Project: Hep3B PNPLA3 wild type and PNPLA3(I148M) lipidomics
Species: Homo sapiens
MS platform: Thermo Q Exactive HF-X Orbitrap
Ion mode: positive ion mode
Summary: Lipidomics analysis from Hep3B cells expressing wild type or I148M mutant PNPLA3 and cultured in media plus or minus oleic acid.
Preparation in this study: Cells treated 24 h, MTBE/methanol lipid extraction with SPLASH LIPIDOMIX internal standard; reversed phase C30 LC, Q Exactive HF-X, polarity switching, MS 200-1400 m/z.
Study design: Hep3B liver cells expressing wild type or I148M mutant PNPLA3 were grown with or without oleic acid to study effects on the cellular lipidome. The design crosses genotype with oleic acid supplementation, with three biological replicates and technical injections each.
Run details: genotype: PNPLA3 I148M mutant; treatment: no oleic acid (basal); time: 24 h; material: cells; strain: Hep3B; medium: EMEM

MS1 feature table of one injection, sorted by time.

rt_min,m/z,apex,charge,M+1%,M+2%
4.09,391.3414,7.2e5,1,26,-
4.11,408.3682,1.6e6,1,25,-
4.13,508.3400,8.2e5,1,29,-
4.19,364.3420,6.9e5,1,24,-
4.42,364.2144,1.7e6,1,39,-
4.48,430.3641,1.9e6,1,25,5
4.48,228.1959,1.1e6,1,15,-
4.48,226.1802,9.8e5,1,10,-
4.48,408.3084,8.8e5,1,26,-
4.48,431.3845,7.3e5,1,33,-
4.67,508.3762,6.7e5,-,-,-
4.77,466.3292,6.8e5,1,27,-
4.86,367.2817,5.0e5,1,18,-
4.88,628.1946,2.3e6,1,55,40
4.88,655.2056,5.4e5,1,48,33
4.89,510.3918,7.2e5,1,33,-
4.92,538.3867,1.5e6,1,32,6
4.95,430.3639,1.1e6,1,25,-
4.95,228.1958,1.1e6,1,14,-
4.95,244.1907,5.9e5,1,13,-
4.95,431.3844,5.5e5,1,26,-
5.28,284.2947,3.2e6,1,20,-
5.34,429.2103,1.3e6,1,22,9
5.37,747.6810,1.1e6,-,-,-
5.37,393.2974,7.3e5,1,20,-
5.37,760.6951,6.1e5,-,-,-
5.48,745.6564,4.7e6,-,-,-
5.48,746.6699,1.9e6,-,-,-
5.48,724.6041,1.8e6,-,-,-
5.49,725.6874,7.7e5,1,49,13
5.66,435.3214,5.2e6,1,27,5
5.66,450.3573,2.0e6,1,30,6
5.68,490.3887,5.6e5,-,-,-
5.71,464.3367,2.9e6,1,31,6
5.73,798.5872,5.1e6,1,55,17
5.73,819.5164,3.6e6,1,49,20
5.73,279.1588,1.7e6,1,22,-
5.73,209.0807,1.7e6,1,14,-
5.73,520.4357,1.1e6,1,42,-
5.74,464.3733,7.3e5,-,-,-
